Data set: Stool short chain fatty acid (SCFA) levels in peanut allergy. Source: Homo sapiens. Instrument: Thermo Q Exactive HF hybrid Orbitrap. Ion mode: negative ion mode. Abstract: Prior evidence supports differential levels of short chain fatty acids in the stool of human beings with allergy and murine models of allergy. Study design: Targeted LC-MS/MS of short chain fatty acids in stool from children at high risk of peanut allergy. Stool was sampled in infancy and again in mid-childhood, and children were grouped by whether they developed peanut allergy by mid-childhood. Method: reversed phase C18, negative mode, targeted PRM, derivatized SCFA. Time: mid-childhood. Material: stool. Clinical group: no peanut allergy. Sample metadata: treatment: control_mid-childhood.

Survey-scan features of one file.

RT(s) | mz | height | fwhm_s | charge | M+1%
519 | 226.9005 | 6.1e3 | 6 | - | -
519 | 289.9373 | 6.4e3 | 4 | - | -
519 | 324.8593 | 5.7e3 | 15 | - | -
519 | 185.0063 | 5.8e3 | 18 | - | -
519 | 183.0070 | 5.5e3 | 2 | - | -
519 | 325.0970 | 5.3e3 | 6 | - | -
520 | 230.9000 | 6.8e3 | 32 | - | -
520 | 250.8878 | 1.0e4 | 59 | - | -
520 | 182.9768 | 5.3e3 | 2 | - | -
520 | 253.1085 | 7.4e3 | 13 | - | -
520 | 242.8749 | 6.1e3 | 5 | - | -
520 | 170.9865 | 9.5e3 | 4 | - | -
520 | 363.0094 | 7.1e3 | 15 | - | -
520 | 171.1021 | 6.0e3 | 6 | - | -
521 | 235.9902 | 1.6e4 | 6 | - | -
521 | 342.8254 | 6.2e3 | 9 | - | -
521 | 207.9841 | 5.9e3 | 8 | - | -
521 | 241.1326 | 6.1e3 | 2 | - | -
521 | 417.1174 | 1.1e4 | 3 | - | -
521 | 254.9172 | 5.5e3 | 5 | - | -
521 | 164.0347 | 5.3e3 | 6 | - | -
522 | 301.9187 | 1.5e4 | 60 | - | -
522 | 254.8925 | 7.0e3 | 18 | - | -
522 | 311.0166 | 7.0e3 | 8 | - | -
522 | 329.0071 | 6.1e3 | 8 | - | -
522 | 352.9885 | 5.6e3 | 3 | - | -
522 | 185.0274 | 5.4e3 | 5 | - | -
522 | 170.9867 | 9.1e3 | 3 | - | -
522 | 346.9978 | 5.4e3 | 7 | - | -
523 | 298.8878 | 6.3e3 | 21 | - | -
523 | 207.0248 | 6.2e3 | 9 | - | -
523 | 215.0135 | 5.5e3 | 1 | - | -
523 | 159.0656 | 6.1e3 | 5 | - | -
523 | 278.9903 | 5.8e3 | 6 | - | -
523 | 429.8603 | 5.5e3 | 3 | - | -
523 | 339.9091 | 5.2e3 | 2 | - | -
523 | 198.0930 | 2.5e4 | 3 | - | -
523 | 256.9858 | 5.3e3 | 2 | - | -
523 | 174.9966 | 7.5e3 | 6 | - | -
523 | 179.0344 | 6.6e3 | 15 | - | -
523 | 345.0183 | 5.8e3 | 2 | - | -
524 | 244.0989 | 7.1e3 | 2 | - | -
524 | 177.0399 | 6.3e3 | 9 | - | -
524 | 212.9107 | 6.9e3 | 30 | - | -
525 | 164.9283 | 8.5e3 | 9 | - | -
525 | 222.8992 | 6.5e3 | 10 | - | -
525 | 207.8776 | 5.7e3 | 4 | - | -
525 | 168.9804 | 5.2e3 | 4 | - | -
525 | 329.8390 | 1.2e4 | 60 | - | -
525 | 235.0036 | 6.3e3 | 6 | - | -
525 | 301.0320 | 6.2e3 | 25 | - | -
525 | 291.8841 | 6.2e3 | 2 | - | -
525 | 217.0293 | 5.5e3 | 3 | - | -
525 | 159.9384 | 5.2e3 | 2 | - | -
525 | 164.9962 | 5.1e3 | 8 | - | -
526 | 170.9866 | 1.0e4 | 2 | - | -
526 | 429.8603 | 5.7e3 | 2 | - | -
526 | 292.9094 | 5.5e3 | 4 | - | -
526 | 329.0435 | 5.3e3 | 3 | - | -
526 | 154.9180 | 1.0e4 | 59 | - | -
526 | 260.9970 | 7.4e3 | 7 | - | -
526 | 289.9372 | 5.7e3 | 5 | - | -
526 | 433.8722 | 5.6e3 | 4 | - | -
526 | 242.8749 | 5.4e3 | 4 | - | -
526 | 327.8598 | 5.4e3 | 2 | - | -
526 | 325.9017 | 5.6e3 | 3 | - | -
526 | 327.9925 | 5.5e3 | 2 | - | -
526 | 194.0568 | 5.2e3 | 2 | - | -
527 | 190.9933 | 1.7e4 | 4 | - | -
527 | 235.9905 | 1.6e4 | 3 | - | -
527 | 170.9866 | 1.1e4 | 2 | - | -
527 | 174.9969 | 7.1e3 | 4 | - | -
527 | 251.0514 | 6.5e3 | 5 | - | -
527 | 356.1119 | 1.2e4 | 3 | - | -
527 | 263.0153 | 6.3e3 | 19 | - | -
527 | 269.0258 | 6.1e3 | 2 | - | -
527 | 187.0066 | 5.7e3 | 4 | - | -
527 | 385.0113 | 5.1e3 | 2 | - | -
527 | 370.8871 | 6.1e3 | 6 | - | -
527 | 255.0065 | 6.3e3 | 22 | - | -
527 | 251.8224 | 5.9e3 | 9 | - | -
528 | 201.1130 | 6.0e3 | 3 | - | -
528 | 317.0434 | 5.7e3 | 8 | - | -
528 | 259.8563 | 5.2e3 | 2 | - | -
528 | 288.9370 | 6.1e3 | 4 | - | -
528 | 330.8998 | 8.2e3 | 60 | - | -
528 | 481.0138 | 6.9e3 | 13 | - | -
528 | 200.9193 | 6.4e3 | 6 | - | -
528 | 298.8467 | 6.2e3 | 2 | - | -
528 | 295.0214 | 5.8e3 | 14 | - | -
528 | 347.0139 | 5.6e3 | 2 | - | -
528 | 394.8874 | 8.0e3 | 2 | - | -
528 | 375.8785 | 7.9e3 | 57 | - | -
528 | 174.9973 | 7.0e3 | 4 | - | -
528 | 342.8254 | 5.5e3 | 3 | - | -
529 | 170.9868 | 1.1e4 | 3 | - | -
529 | 233.9666 | 7.0e3 | 3 | - | -
529 | 185.0063 | 6.0e3 | 6 | - | -
529 | 304.9143 | 1.0e4 | 8 | - | -
529 | 333.0550 | 6.1e3 | 1 | - | -
529 | 492.7866 | 6.0e3 | 1 | - | -
529 | 367.7693 | 9.8e3 | 3 | - | -
529 | 494.7845 | 8.4e3 | 2 | - | -
529 | 405.0177 | 6.2e3 | 9 | - | -
529 | 318.8754 | 5.4e3 | 2 | - | -
530 | 181.9735 | 2.1e4 | 8 | - | -
530 | 235.9905 | 1.5e4 | 3 | - | -
530 | 226.9007 | 7.3e3 | 27 | - | -
530 | 218.9633 | 5.8e3 | 8 | - | -
530 | 346.9978 | 5.6e3 | 7 | - | -
530 | 207.9843 | 5.2e3 | 2 | - | -
530 | 436.8778 | 5.3e3 | 10 | - | -
530 | 228.9636 | 7.5e3 | 58 | - | -
530 | 305.0073 | 2.1e4 | 31 | - | -
530 | 230.9000 | 6.2e3 | 19 | - | -
530 | 370.8871 | 6.0e3 | 3 | - | -
530 | 289.9373 | 5.3e3 | 2 | - | -
530 | 181.0865 | 5.3e3 | 12 | - | -
531 | 345.0184 | 6.8e3 | 6 | - | -
531 | 207.0048 | 6.4e3 | 18 | - | -
531 | 269.0258 | 5.8e3 | 2 | - | -
531 | 382.9992 | 5.6e3 | 2 | - | -
531 | 190.9933 | 1.7e4 | 6 | - | -
531 | 174.9973 | 7.3e3 | 4 | - | -
531 | 379.0042 | 6.0e3 | 11 | - | -
531 | 161.9129 | 5.7e3 | 11 | - | -
531 | 185.0273 | 5.6e3 | 11 | - | -
531 | 361.9159 | 5.3e3 | 1 | - | -
531 | 199.8047 | 1.6e4 | 51 | - | -
531 | 472.1595 | 1.3e4 | 2 | - | -
531 | 312.9733 | 7.8e3 | 11 | - | -
531 | 154.0138 | 6.9e3 | 4 | - | -
531 | 364.8783 | 6.9e3 | 6 | - | -
531 | 256.9857 | 6.5e3 | 12 | - | -
531 | 237.0155 | 6.4e3 | 3 | - | -
531 | 225.9158 | 5.6e3 | 6 | - | -
531 | 262.9926 | 2.5e4 | 16 | - | -
531 | 248.0045 | 8.7e3 | 22 | - | -
531 | 168.9804 | 5.6e3 | 3 | - | -
531 | 369.9474 | 5.6e3 | 1 | - | -
531 | 393.0201 | 5.6e3 | 5 | - | -
532 | 187.0066 | 5.8e3 | 8 | - | -
532 | 155.9307 | 5.2e3 | 4 | - | -
532 | 333.8988 | 6.8e3 | 26 | - | -
532 | 242.8748 | 6.0e3 | 2 | - | -
532 | 222.8992 | 5.4e3 | 4 | - | -
533 | 159.1019 | 9.8e3 | 12 | - | -
533 | 170.9868 | 1.3e4 | 3 | - | -
533 | 297.0171 | 5.5e3 | 3 | - | -
533 | 288.9369 | 5.3e3 | 3 | - | -
533 | 350.1000 | 1.7e4 | 3 | - | -
533 | 182.9768 | 6.9e3 | 18 | - | -
533 | 355.0039 | 6.4e3 | 20 | - | -
533 | 215.0135 | 5.8e3 | 4 | - | -
533 | 164.9283 | 7.9e3 | 6 | - | -
533 | 181.0093 | 5.9e3 | 7 | - | -
533 | 289.9373 | 5.7e3 | 4 | - | -
534 | 322.1413 | 1.9e4 | 3 | - | -
534 | 189.8886 | 5.9e3 | 7 | - | -
534 | 152.9776 | 5.6e3 | 2 | - | -
534 | 168.0020 | 5.1e3 | 2 | - | -
534 | 170.9868 | 1.4e4 | 4 | - | -
534 | 235.9886 | 1.0e4 | 2 | - | -
534 | 277.0118 | 8.1e3 | 31 | - | -
534 | 185.0063 | 7.1e3 | 9 | - | -
534 | 174.9973 | 7.0e3 | 5 | - | -
534 | 207.8778 | 6.3e3 | 8 | - | -
534 | 229.9940 | 6.1e3 | 17 | - | -
534 | 207.0248 | 5.6e3 | 1 | - | -
534 | 343.0228 | 5.4e3 | 2 | - | -
535 | 342.8253 | 7.3e3 | 5 | - | -
535 | 343.0030 | 5.4e3 | 4 | - | -
535 | 265.9110 | 1.8e4 | 60 | - | -
535 | 310.9967 | 7.1e3 | 13 | - | -
535 | 325.0128 | 6.2e3 | 7 | - | -
535 | 322.9777 | 8.0e3 | 37 | - | -
535 | 283.9473 | 6.8e3 | 7 | - | -
535 | 201.9321 | 7.1e3 | 15 | - | -
536 | 437.0989 | 1.0e4 | 2 | - | -
536 | 155.9307 | 5.2e3 | 3 | - | -
536 | 235.9904 | 1.5e4 | 3 | - | -
536 | 257.9193 | 5.9e3 | 3 | - | -
536 | 207.9838 | 5.4e3 | 1 | - | -
536 | 260.9970 | 5.2e3 | 5 | - | -
536 | 294.0105 | 1.1e4 | 23 | - | -
536 | 216.0131 | 6.9e3 | 11 | - | -
536 | 159.0656 | 5.8e3 | 2 | - | -
536 | 221.8424 | 5.5e3 | 4 | - | -
536 | 433.8723 | 5.3e3 | 2 | - | -
537 | 253.0308 | 5.9e3 | 9 | - | -
537 | 269.0258 | 5.6e3 | 6 | - | -
537 | 207.8777 | 6.2e3 | 2 | - | -
537 | 346.9977 | 6.0e3 | 2 | - | -
537 | 369.0195 | 5.9e3 | 5 | - | -
537 | 324.0174 | 5.5e3 | 6 | - | -
537 | 170.9868 | 1.3e4 | 2 | - | -
537 | 243.9471 | 9.2e3 | 59 | - | -
537 | 345.0183 | 6.8e3 | 8 | - | -
537 | 340.2037 | 5.9e3 | 6 | - | -
537 | 249.0194 | 5.8e3 | 38 | - | -
538 | 237.1109 | 1.3e4 | 4 | - | -
538 | 362.9416 | 6.9e3 | 6 | - | -
538 | 245.0048 | 6.3e3 | 10 | - | -
538 | 207.0509 | 6.3e3 | 12 | - | -
538 | 301.0320 | 5.8e3 | 7 | - | -
538 | 191.0194 | 8.7e3 | 59 | - | -
538 | 380.9999 | 6.1e3 | 3 | - | -
538 | 377.0449 | 5.7e3 | 9 | - | -
538 | 234.9837 | 5.2e3 | 6 | - | -
538 | 266.1150 | 2.6e4 | 3 | - | -
538 | 331.0028 | 1.2e4 | 58 | - | -
538 | 242.8748 | 6.6e3 | 5 | - | -
538 | 256.9857 | 6.5e3 | 12 | - | -
538 | 286.9765 | 6.2e3 | 3 | - | -
538 | 207.9842 | 5.8e3 | 2 | - | -
538 | 286.9127 | 5.3e3 | 7 | - | -
539 | 235.9905 | 1.5e4 | 3 | - | -
539 | 442.8947 | 9.2e3 | 8 | - | -
539 | 321.0383 | 7.6e3 | 21 | - | -
539 | 170.9868 | 1.2e4 | 2 | - | -
539 | 174.9972 | 6.6e3 | 5 | - | -
539 | 164.9283 | 8.4e3 | 8 | - | -
539 | 379.0041 | 5.8e3 | 8 | - | -
539 | 188.9327 | 5.2e3 | 6 | - | -
540 | 403.8790 | 6.5e3 | 11 | - | -
540 | 317.0433 | 5.7e3 | 7 | - | -
540 | 254.8924 | 6.0e3 | 7 | - | -
540 | 297.0170 | 5.6e3 | 3 | - | -
540 | 154.0138 | 7.3e3 | 6 | - | -
540 | 329.0072 | 6.3e3 | 15 | - | -
540 | 370.8870 | 6.0e3 | 2 | - | -
540 | 325.9016 | 5.8e3 | 14 | - | -
541 | 296.8907 | 1.0e4 | 60 | - | -
541 | 268.0766 | 1.0e4 | 4 | - | -
541 | 186.8876 | 6.4e3 | 7 | - | -
541 | 233.9105 | 7.9e3 | 46 | - | -
541 | 495.0296 | 5.4e3 | 2 | - | -
541 | 375.0292 | 5.1e3 | 5 | - | -
541 | 283.9473 | 6.6e3 | 5 | - | -
541 | 272.9969 | 6.1e3 | 2 | - | -
541 | 275.9064 | 6.0e3 | 4 | - | -
541 | 214.9943 | 5.7e3 | 5 | - | -
541 | 170.9868 | 1.2e4 | 2 | - | -
541 | 346.9978 | 5.8e3 | 3 | - | -
542 | 288.9370 | 5.6e3 | 3 | - | -
542 | 208.9841 | 1.3e4 | 23 | - | -
542 | 311.0166 | 6.2e3 | 13 | - | -
542 | 356.0238 | 6.8e3 | 10 | - | -
542 | 295.0214 | 6.0e3 | 8 | - | -
542 | 274.9928 | 5.2e3 | 3 | - | -
542 | 245.0218 | 7.8e3 | 20 | - | -
542 | 263.0153 | 7.1e3 | 13 | - | -
543 | 367.0404 | 6.7e3 | 5 | - | -
543 | 183.0069 | 5.8e3 | 3 | - | -
543 | 207.8782 | 5.6e3 | 2 | - | -
543 | 190.9933 | 1.7e4 | 13 | - | -
543 | 347.0340 | 1.1e4 | 45 | - | -
543 | 174.9982 | 8.1e3 | 5 | - | -
543 | 275.9066 | 7.2e3 | 3 | - | -
543 | 187.0383 | 7.1e3 | 8 | - | -
543 | 387.0105 | 6.3e3 | 7 | - | -
543 | 154.0138 | 6.0e3 | 3 | - | -
543 | 157.0499 | 5.9e3 | 5 | - | -
544 | 170.9868 | 1.2e4 | 4 | - | -
544 | 337.1874 | 1.1e4 | 4 | - | -
544 | 294.9988 | 7.2e3 | 4 | - | -
544 | 188.9327 | 5.9e3 | 2 | - | -
544 | 227.9668 | 7.2e3 | 12 | - | -
544 | 235.8632 | 1.3e4 | 4 | - | -
544 | 267.0265 | 7.3e3 | 30 | - | -
544 | 177.0399 | 5.3e3 | 4 | - | -
545 | 363.0431 | 8.9e3 | 2 | - | -
545 | 194.9055 | 8.8e3 | 59 | - | -
545 | 230.9890 | 7.9e3 | 12 | - | -
545 | 365.0046 | 6.9e3 | 2 | - | -
545 | 208.0726 | 6.8e3 | 16 | - | -
545 | 345.0325 | 6.8e3 | 2 | - | -
545 | 207.9843 | 6.4e3 | 7 | - | -
545 | 408.9929 | 5.4e3 | 4 | - | -
545 | 172.8297 | 1.0e4 | 58 | - | -
545 | 299.0269 | 7.9e3 | 2 | - | -
545 | 242.8749 | 5.8e3 | 4 | - | -
545 | 429.8602 | 5.5e3 | 3 | - | -
545 | 222.9110 | 5.2e3 | 3 | - | -
546 | 216.0130 | 8.2e3 | 10 | - | -
546 | 374.0144 | 5.7e3 | 4 | - | -
546 | 291.1666 | 8.5e3 | 3 | - | -
546 | 433.0126 | 6.1e3 | 8 | - | -
546 | 234.9837 | 5.2e3 | 1 | - | -
546 | 283.1347 | 1.1e4 | 3 | - | -
546 | 393.0200 | 6.7e3 | 6 | - | -
546 | 184.0076 | 5.7e3 | 2 | - | -
546 | 436.8778 | 5.6e3 | 2 | - | -
546 | 308.1568 | 1.7e4 | 3 | - | -
546 | 261.0169 | 1.5e4 | 23 | - | -
546 | 314.8745 | 6.5e3 | 9 | - | -
546 | 301.0320 | 6.1e3 | 4 | - | -
547 | 342.0516 | 7.0e3 | 1 | - | -
547 | 345.0184 | 6.7e3 | 4 | - | -
547 | 343.9066 | 6.6e3 | 20 | - | -
547 | 274.9929 | 6.3e3 | 1 | - | -
547 | 257.9193 | 5.6e3 | 3 | - | -
547 | 151.0393 | 2.1e4 | 21 | - | -
547 | 185.9157 | 1.7e4 | 63 | - | -
547 | 253.1085 | 1.6e4 | 9 | - | -
547 | 235.9906 | 1.6e4 | 6 | - | -
547 | 168.0296 | 7.1e3 | 2 | - | -
547 | 350.8589 | 6.5e3 | 11 | - | -
547 | 318.8754 | 5.5e3 | 9 | - | -
547 | 442.1489 | 1.3e4 | 2 | - | -
547 | 174.9968 | 6.7e3 | 9 | - | -
548 | 243.1481 | 8.0e3 | 2 | - | -
548 | 361.0137 | 7.6e3 | 21 | - | -
548 | 257.0021 | 6.6e3 | 11 | - | -
548 | 269.0258 | 5.7e3 | 7 | - | -
548 | 364.8784 | 5.3e3 | 2 | - | -
549 | 212.9107 | 8.7e3 | 20 | - | -
549 | 302.9915 | 6.3e3 | 11 | - | -
549 | 207.8781 | 5.6e3 | 3 | - | -
549 | 265.0309 | 8.1e3 | 30 | - | -
549 | 214.9940 | 6.7e3 | 6 | - | -
549 | 289.0082 | 8.7e3 | 18 | - | -
549 | 185.0274 | 6.2e3 | 3 | - | -
549 | 222.9110 | 5.4e3 | 2 | - | -
549 | 403.8792 | 5.4e3 | 3 | - | -
549 | 395.0155 | 5.3e3 | 3 | - | -
549 | 376.9863 | 5.2e3 | 3 | - | -
549 | 451.1147 | 9.0e3 | 2 | - | -
549 | 196.8850 | 7.2e3 | 3 | - | -
549 | 275.9065 | 5.9e3 | 4 | - | -
550 | 310.9967 | 6.6e3 | 6 | - | -
550 | 411.0106 | 6.3e3 | 13 | - | -
550 | 311.0167 | 6.3e3 | 4 | - | -
550 | 207.0049 | 5.8e3 | 3 | - | -
550 | 325.9017 | 5.2e3 | 1 | - | -
550 | 299.1001 | 2.5e4 | 3 | - | -
550 | 259.8166 | 1.5e4 | 60 | - | -
550 | 161.9129 | 7.0e3 | 16 | - | -
550 | 282.1099 | 8.8e3 | 3 | - | -
550 | 297.0171 | 6.6e3 | 6 | - | -
550 | 164.9283 | 9.8e3 | 7 | - | -
550 | 317.8308 | 9.1e3 | 59 | - | -
550 | 251.0514 | 8.5e3 | 19 | - | -
550 | 284.9970 | 6.9e3 | 4 | - | -
550 | 418.9970 | 6.9e3 | 6 | - | -
550 | 477.0390 | 6.5e3 | 5 | - | -
550 | 168.0296 | 6.5e3 | 2 | - | -
551 | 166.9262 | 1.2e4 | 24 | - | -
551 | 237.1013 | 9.6e3 | 2 | - | -
551 | 340.2038 | 7.6e3 | 14 | - | -
551 | 164.0459 | 7.3e3 | 3 | - | -
551 | 235.0036 | 6.7e3 | 3 | - | -
551 | 365.0046 | 6.3e3 | 5 | - | -
551 | 315.8337 | 1.3e4 | 60 | - | -
551 | 413.0261 | 1.1e4 | 60 | - | -
551 | 240.9905 | 9.1e3 | 33 | - | -
551 | 352.9884 | 8.1e3 | 27 | - | -
551 | 234.9343 | 8.0e3 | 59 | - | -
551 | 367.0403 | 6.7e3 | 4 | - | -
551 | 305.9183 | 5.2e3 | 3 | - | -
551 | 312.9733 | 1.1e4 | 6 | - | -
551 | 193.9264 | 8.1e3 | 59 | - | -
551 | 242.0141 | 6.0e3 | 2 | - | -
552 | 216.9928 | 1.7e4 | 21 | - | -
552 | 463.0231 | 1.1e4 | 35 | - | -
552 | 267.0265 | 7.7e3 | 5 | - | -
552 | 318.9826 | 7.1e3 | 8 | - | -
552 | 207.9844 | 5.5e3 | 1 | - | -
552 | 234.7616 | 2.4e4 | 3 | - | -
552 | 439.8892 | 1.3e4 | 60 | - | -
552 | 285.0170 | 1.2e4 | 33 | - | -
552 | 237.0156 | 1.0e4 | 17 | - | -
552 | 371.0152 | 2.2e4 | 25 | - | -
552 | 283.0017 | 1.5e4 | 42 | - | -
552 | 163.9407 | 1.2e4 | 13 | - | -
552 | 202.9935 | 1.0e4 | 15 | - | -
553 | 180.9889 | 1.9e4 | 4 | - | -
553 | 235.9912 | 1.7e4 | 5 | - | -
553 | 356.9997 | 1.7e4 | 17 | - | -
553 | 308.9167 | 1.6e4 | 2 | - | -
553 | 417.0012 | 1.5e4 | 3 | - | -
553 | 348.9934 | 1.5e4 | 13 | - | -
553 | 423.0086 | 1.3e4 | 7 | - | -
553 | 199.0021 | 1.3e4 | 5 | - | -
553 | 301.0484 | 1.1e4 | 25 | - | -
553 | 219.0085 | 1.1e4 | 11 | - | -
553 | 201.9321 | 1.0e4 | 5 | - | -
553 | 221.9028 | 9.9e3 | 13 | - | -
553 | 225.0156 | 2.3e4 | 13 | - | -
553 | 181.9760 | 2.1e4 | 4 | - | -
553 | 397.0310 | 1.6e4 | 4 | - | -
554 | 289.0321 | 2.1e4 | 26 | - | -
554 | 303.0076 | 2.1e4 | 4 | - | -
554 | 233.0045 | 2.1e4 | 6 | - | -
554 | 201.9059 | 1.9e4 | 62 | - | -
554 | 170.9868 | 1.6e4 | 8 | - | -
554 | 381.0197 | 1.6e4 | 11 | - | -
554 | 155.8734 | 1.3e4 | 4 | - | -
554 | 255.0066 | 2.5e4 | 4 | - | -
554 | 283.0499 | 2.4e4 | 3 | - | -
